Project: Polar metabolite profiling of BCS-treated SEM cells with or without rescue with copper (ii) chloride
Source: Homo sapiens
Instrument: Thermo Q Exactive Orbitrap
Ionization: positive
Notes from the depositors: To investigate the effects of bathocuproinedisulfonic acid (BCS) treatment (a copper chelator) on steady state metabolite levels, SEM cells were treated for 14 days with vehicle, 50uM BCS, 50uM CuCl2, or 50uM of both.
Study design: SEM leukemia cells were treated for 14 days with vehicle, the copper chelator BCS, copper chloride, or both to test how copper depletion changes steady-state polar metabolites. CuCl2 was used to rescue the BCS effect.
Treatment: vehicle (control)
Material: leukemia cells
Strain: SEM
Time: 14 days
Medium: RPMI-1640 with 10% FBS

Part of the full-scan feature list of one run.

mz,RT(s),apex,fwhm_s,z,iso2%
532.131,487,5.5e5,7,-,-
215.055,487,5.4e5,25,-,-
139.050,487,4.7e5,15,-,-
148.097,487,3.9e5,13,-,-
154.044,487,3.8e5,12,-,-
276.071,487,3.0e5,22,-,-
174.076,487,2.8e5,36,-,-
130.086,487,2.5e5,22,-,-
213.016,487,1.9e5,6,-,-
358.114,487,1.8e5,7,-,-
216.050,487,1.6e5,19,-,-
204.063,487,1.4e5,6,-,-
326.088,487,1.4e5,18,-,-
196.060,487,1.1e5,30,-,-
211.169,487,1.1e5,61,-,-
296.130,488,8.2e5,235,-,-
333.059,488,8.2e5,10,-,-
170.129,488,6.7e5,19,-,-
247.128,488,6.4e5,9,-,-
129.102,488,6.0e5,116,-,-
328.103,488,4.5e5,12,-,-
178.071,488,4.3e5,21,-,-
294.054,488,4.1e5,348,-,-
501.124,488,3.3e5,7,-,-
210.061,488,3.2e5,18,-,-
121.040,488,3.2e5,10,-,-
306.014,488,3.1e5,12,-,-
230.066,488,2.9e5,22,-,-
403.136,488,2.6e5,13,-,-
159.186,488,2.4e5,61,-,-
358.367,488,1.8e5,71,-,-
174.063,488,1.8e5,7,-,-
262.049,488,1.7e5,15,-,-
158.081,488,1.5e5,25,-,-
194.102,488,1.3e5,64,-,-
383.092,488,1.1e5,9,-,-
472.109,490,8.3e5,9,1,-
205.191,490,7.9e5,77,-,-
84.044,490,6.0e5,22,-,-
183.040,490,4.0e5,9,-,-
194.117,490,3.8e5,89,-,-
144.138,490,3.3e5,163,-,-
382.069,490,2.6e5,10,-,-
193.047,490,2.6e5,19,-,-
332.063,490,2.5e5,7,-,-
349.032,490,2.2e5,9,-,-
147.092,490,2.0e5,111,-,-
237.196,490,1.4e5,46,-,-
788.609,490,1.3e5,43,-,-
500.105,490,1.3e5,6,-,-
158.056,490,1.3e5,25,-,-
211.097,490,1.2e5,216,-,-
308.012,490,1.1e5,7,-,-
126.055,490,9.3e4,52,-,-
366.114,491,3.0e5,9,-,-
471.112,491,2.3e5,6,-,-
305.110,491,1.9e5,7,-,-
331.043,491,1.9e5,13,-,-
302.052,491,1.9e5,9,-,-
446.149,491,1.7e5,9,-,-
325.030,491,1.7e5,7,-,-
443.072,491,1.6e5,6,-,-
306.129,491,1.2e5,10,-,-
173.021,492,6.6e5,10,-,-
285.013,492,4.6e5,10,-,-
98.984,492,4.3e5,12,-,-
186.076,492,3.8e5,15,-,-
160.060,492,3.2e5,18,-,-
413.061,492,2.3e5,9,-,-
291.021,492,1.9e5,9,-,-
349.090,492,1.9e5,7,-,-
140.071,492,1.8e5,12,-,-
327.108,492,1.7e5,10,-,-
291.118,492,1.2e5,34,-,-
227.103,494,4.9e5,13,-,-
257.077,494,4.3e5,24,-,-
344.089,494,4.3e5,10,-,-
117.113,494,3.9e5,15,-,-
245.113,494,3.5e5,12,-,-
297.097,494,2.4e5,9,-,-
194.085,494,2.2e5,25,-,-
300.994,494,2.1e5,9,-,-
336.072,494,2.0e5,16,-,-
259.092,494,1.7e5,25,-,-
226.071,494,1.4e5,18,-,-
383.216,494,1.3e5,105,-,-
760.577,494,1.3e5,39,-,-
142.123,494,1.3e5,85,-,-
140.011,494,1.2e5,6,-,-
501.053,495,7.4e5,12,-,-
497.059,495,6.7e5,12,-,-
340.986,495,5.9e5,7,-,-
391.052,495,5.9e5,10,-,-
450.046,495,3.5e5,10,-,-
503.051,495,3.4e5,10,-,-
283.049,495,3.3e5,12,-,-
315.069,495,3.2e5,13,-,-
554.053,495,3.0e5,9,-,-
395.045,495,2.9e5,9,-,-
322.008,495,2.8e5,9,-,-
552.060,495,2.4e5,9,-,-
213.094,495,2.3e5,12,-,-
79.229,495,2.3e5,10,-,-
176.055,495,2.0e5,10,-,-
181.037,495,1.9e5,12,-,-
79.007,495,1.9e5,10,-,-
382.999,495,1.8e5,6,-,-
321.092,495,1.8e5,44,-,-
607.058,495,1.7e5,9,-,-
139.039,495,1.7e5,18,-,-
229.957,495,1.6e5,9,-,-
553.060,495,1.5e5,9,-,-
305.058,495,1.5e5,19,-,-
296.097,495,1.4e5,16,-,-
272.075,495,1.4e5,21,-,-
172.097,495,1.3e5,128,-,-
154.086,495,1.2e5,25,-,-
502.243,495,1.2e5,12,-,-
301.053,495,1.1e5,9,-,-
209.154,495,1.1e5,165,-,-
177.043,497,8.0e5,10,-,-
129.055,497,7.6e5,7,-,-
342.043,497,7.0e5,12,-,-
190.071,497,6.8e5,19,-,-
393.049,497,6.2e5,12,-,-
707.070,497,6.0e5,12,-,-
333.081,497,5.9e5,10,-,-
305.001,497,5.9e5,10,-,-
285.046,497,5.8e5,12,-,-
179.040,497,5.6e5,12,-,-
147.065,497,5.6e5,4,-,-
155.034,497,5.5e5,9,-,-
156.029,497,5.2e5,9,-,-
442.058,497,4.9e5,10,-,-
293.098,497,4.8e5,12,-,-
245.077,497,4.8e5,13,-,-
173.044,497,4.8e5,9,-,-
185.044,497,4.7e5,18,-,-
263.000,497,4.6e5,9,-,-
360.967,497,4.6e5,7,-,-
146.045,497,4.5e5,9,-,-
288.055,497,4.5e5,7,-,-
146.165,497,4.5e5,27,-,-
257.048,497,4.3e5,6,-,-
197.045,497,4.2e5,9,-,-
353.098,497,4.0e5,6,-,-
167.034,497,3.9e5,19,-,-
721.050,497,3.7e5,9,-,-
287.043,497,3.7e5,10,-,-
235.092,497,3.7e5,16,-,-
191.067,497,3.6e5,19,-,-
233.066,497,3.5e5,12,-,-
200.113,497,3.3e5,6,-,-
185.027,497,3.3e5,6,-,-
260.076,497,3.1e5,19,-,-
259.043,497,3.1e5,10,-,-
283.078,497,3.1e5,10,-,-
147.076,497,3.0e5,28,-,-
125.035,497,3.0e5,9,-,-
389.055,497,2.9e5,9,-,-
358.054,497,2.9e5,10,-,-
231.049,497,2.9e5,9,-,-
140.034,497,2.7e5,13,-,-
285.071,497,2.7e5,10,-,-
258.058,497,2.6e5,21,-,-
418.960,497,2.5e5,9,-,-
275.076,497,2.5e5,10,-,-
230.006,497,2.4e5,6,-,-
495.062,497,2.4e5,12,-,-
293.010,497,2.3e5,12,-,-
322.076,497,2.3e5,18,-,-
287.076,497,2.3e5,7,-,-
456.070,497,2.3e5,9,-,-
514.055,497,2.2e5,7,-,-
304.085,497,2.2e5,10,-,-
384.148,497,2.1e5,10,-,-
308.097,497,2.1e5,12,-,-
206.066,497,2.1e5,41,-,-
264.071,497,2.0e5,10,-,-
660.060,497,2.0e5,7,-,-
138.055,497,2.0e5,16,-,-
145.061,497,2.0e5,24,-,-
335.015,497,2.0e5,15,-,-
162.040,497,2.0e5,12,-,-
662.057,497,2.0e5,7,-,-
221.042,497,1.9e5,6,-,-
257.066,497,1.9e5,9,-,-
179.034,497,1.9e5,9,-,-
154.050,497,1.7e5,25,-,-
79.450,497,1.7e5,10,-,-
342.102,497,1.7e5,10,-,-
127.050,497,1.7e5,19,-,-
121.028,497,1.7e5,24,-,-
188.092,497,1.7e5,28,-,-
134.019,497,1.7e5,6,-,-
605.062,497,1.7e5,9,-,-
269.077,497,1.6e5,15,-,-
184.006,497,1.6e5,6,-,-
168.069,497,1.6e5,19,-,-
251.988,497,1.6e5,19,-,-
413.126,497,1.5e5,7,-,-
85.028,497,1.5e5,13,-,-
350.107,497,1.5e5,16,-,-
434.934,497,1.5e5,12,-,-
355.063,497,1.5e5,12,-,-
155.082,497,1.4e5,22,-,-
175.071,497,1.4e5,27,-,-
283.042,497,1.4e5,16,-,-
181.049,497,1.4e5,10,-,-
388.064,497,1.3e5,19,-,-
250.988,497,1.3e5,12,-,-
265.103,497,1.3e5,36,-,-
274.056,497,1.2e5,6,-,-
317.085,497,1.2e5,13,-,-
180.050,497,1.2e5,10,-,-
158.165,497,1.1e5,25,-,-
202.071,498,7.7e5,15,-,-
227.055,498,6.8e5,7,-,-
239.139,498,6.6e5,25,-,-
236.014,498,6.6e5,21,-,-
166.071,498,6.1e5,25,-,-
278.086,498,5.3e5,10,-,-
215.066,498,5.3e5,24,-,-
245.065,498,5.2e5,7,-,-
319.041,498,4.9e5,9,-,-
263.087,498,4.8e5,24,-,-
208.081,498,4.6e5,15,-,-
262.092,498,4.5e5,18,-,-
209.044,498,4.2e5,7,-,-
182.027,498,4.1e5,27,-,-
173.056,498,3.8e5,24,-,-
248.076,498,3.7e5,21,-,-
143.034,498,3.7e5,7,-,-
142.050,498,3.6e5,25,-,-
293.039,498,3.4e5,10,-,-
359.012,498,3.4e5,7,-,-
197.056,498,3.2e5,18,-,-
118.050,498,3.1e5,12,-,-
238.092,498,2.9e5,41,-,-
294.082,498,2.8e5,21,-,-
246.061,498,2.7e5,10,-,-
157.050,498,2.6e5,10,-,-
181.061,498,2.5e5,12,-,-
221.065,498,2.5e5,9,-,-
286.103,498,2.4e5,12,-,-
263.076,498,2.4e5,9,-,-
216.087,498,2.3e5,15,-,-
144.066,498,2.3e5,19,-,-
261.072,498,2.2e5,13,-,-
161.056,498,2.1e5,12,-,-
472.128,498,2.0e5,15,-,-
100.039,498,1.9e5,18,-,-
266.087,498,1.9e5,21,-,-
114.055,498,1.9e5,12,-,-
150.076,498,1.8e5,24,-,-
297.058,498,1.8e5,7,-,-
254.086,498,1.7e5,9,-,-
472.238,498,1.7e5,6,-,-
159.076,498,1.7e5,31,-,-
124.039,498,1.6e5,30,-,-
147.080,498,1.5e5,30,-,-
219.057,498,1.5e5,28,-,-
344.040,498,1.5e5,9,-,-
232.044,498,1.4e5,10,-,-
227.183,498,1.4e5,95,-,-
169.086,498,1.3e5,98,-,-
195.076,498,1.3e5,21,-,-
400.242,498,1.1e5,28,-,-
212.056,500,8.0e5,10,-,-
189.087,500,6.4e5,15,-,-
199.071,500,6.3e5,10,-,-
153.091,500,2.9e5,19,-,-
430.090,500,2.8e5,18,-,-
180.087,500,2.3e5,18,-,-
400.079,500,1.8e5,6,-,-
406.130,500,1.7e5,13,-,-
196.073,501,7.9e5,12,-,-
258.110,501,4.8e5,15,-,-
810.128,501,3.5e5,15,-,-
147.040,501,1.5e5,7,-,-
142.134,504,1.3e5,80,-,-
162.076,506,6.3e5,24,-,-
250.051,506,2.8e5,30,-,-
322.105,506,2.1e5,8,-,-
552.039,506,2.0e5,16,-,-
236.150,506,1.9e5,15,-,-
341.058,506,1.4e5,9,-,-
275.135,506,1.2e5,13,-,-
438.219,506,1.0e5,12,-,-
302.243,506,1.0e5,11,-,-
367.092,506,9.0e4,15,-,-
277.102,507,7.7e5,24,1,-
243.048,507,2.6e5,34,-,-
230.113,507,1.2e5,19,-,-
630.045,507,9.5e4,15,-,-
246.108,507,8.3e4,12,-,-
88.112,507,7.5e4,13,-,-
445.382,507,6.9e4,14,-,-
413.021,507,6.5e4,13,-,-
301.090,507,6.4e4,9,-,-
302.097,509,5.9e5,16,-,-
213.087,509,4.6e5,12,-,-
314.084,509,4.2e5,11,-,-
123.989,509,3.1e5,15,-,-
134.045,509,2.1e5,18,-,-
280.102,510,6.9e5,12,1,-
247.140,510,6.3e5,13,-,-
185.963,510,1.7e5,14,-,-
666.129,510,1.6e5,12,-,-
347.057,510,1.4e5,21,-,-
301.031,510,1.4e5,9,-,-
143.995,510,1.0e5,11,-,-
291.069,510,9.6e4,15,-,-
164.067,510,9.5e4,14,-,-
323.070,510,8.7e4,6,-,-
106.086,512,3.8e5,28,-,-
273.058,512,1.8e5,33,-,-
275.124,512,1.0e5,9,-,-
261.058,513,4.5e5,16,-,-
231.047,513,3.4e5,10,-,-
183.076,513,2.8e5,16,-,-
158.118,513,9.1e4,65,-,-
205.118,515,2.1e5,10,-,-
191.103,515,1.9e5,13,-,-
302.086,515,1.5e5,13,-,-
563.108,515,1.3e5,12,-,-
398.063,515,1.1e5,12,-,-
311.179,515,8.9e4,6,-,-
332.094,516,7.5e5,9,-,-
211.019,516,6.2e5,21,-,-
467.042,516,2.4e5,18,-,-
370.986,516,2.2e5,12,-,-
308.984,516,1.4e5,21,-,-
226.993,516,1.3e5,19,-,-
348.068,516,1.3e5,9,-,-
346.123,516,1.2e5,10,-,-
292.114,516,6.2e4,9,-,-
293.010,518,8.2e5,9,-,-
288.055,518,6.1e5,16,-,-
274.092,518,6.0e5,15,-,-
292.102,518,4.2e5,12,-,-
292.014,518,1.9e5,9,-,-
187.108,518,1.7e5,15,-,-
466.046,518,1.3e5,16,-,-
273.072,518,8.7e4,7,-,-
156.102,518,7.8e4,21,-,-
279.093,518,7.3e4,18,-,-
197.056,519,5.1e5,10,-,-
192.087,519,4.5e5,28,-,-
255.058,519,3.3e5,15,-,-
441.170,519,2.8e5,6,-,-
287.058,519,1.6e5,9,-,-
176.092,519,1.6e5,38,-,-
401.024,519,1.5e5,12,-,-
415.083,519,1.3e5,12,-,-
462.088,519,1.2e5,10,-,-
167.081,519,1.1e5,22,-,-
377.052,519,9.3e4,15,-,-
186.124,519,8.4e4,34,-,-
143.118,519,7.1e4,18,-,-
253.179,519,7.0e4,12,-,-
379.029,521,6.0e5,9,-,-
379.043,521,5.9e5,10,-,-
465.156,521,5.3e5,9,-,-
124.073,521,3.9e5,10,-,-
397.039,521,3.3e5,10,-,-
459.149,521,3.2e5,7,-,-
167.045,521,2.9e5,10,-,-
407.108,521,2.1e5,7,-,-
393.101,521,2.0e5,10,-,-
392.084,521,1.8e5,7,-,-
476.105,521,1.7e5,6,-,-
132.805,521,1.7e5,13,-,-
378.046,521,1.6e5,6,-,-
131.331,521,1.5e5,7,-,-
357.059,521,1.2e5,9,-,-
290.268,521,1.1e5,56,-,-
101.071,521,1.1e5,18,-,-
221.138,521,9.8e4,12,-,-
188.128,521,9.7e4,24,-,-
123.092,521,9.3e4,24,-,-
217.107,521,9.3e4,28,-,-
91.054,521,8.3e4,43,-,-
124.079,521,8.1e4,9,-,-
760.575,521,8.1e4,7,-,-
174.112,521,7.1e4,15,-,-
362.073,522,6.2e5,10,-,-
196.064,522,4.4e5,10,-,-
357.118,522,3.9e5,12,-,-
149.044,522,3.8e5,10,-,-
305.066,522,3.6e5,9,-,-
306.098,522,2.7e5,12,-,-
374.073,522,2.6e5,9,-,-
536.108,522,1.9e5,6,-,-
179.037,522,1.8e5,9,-,-
536.165,522,1.7e5,22,-,-
366.131,522,1.6e5,9,-,-
464.159,522,1.6e5,7,-,-
384.054,522,1.4e5,10,-,-
328.111,522,1.3e5,21,-,-
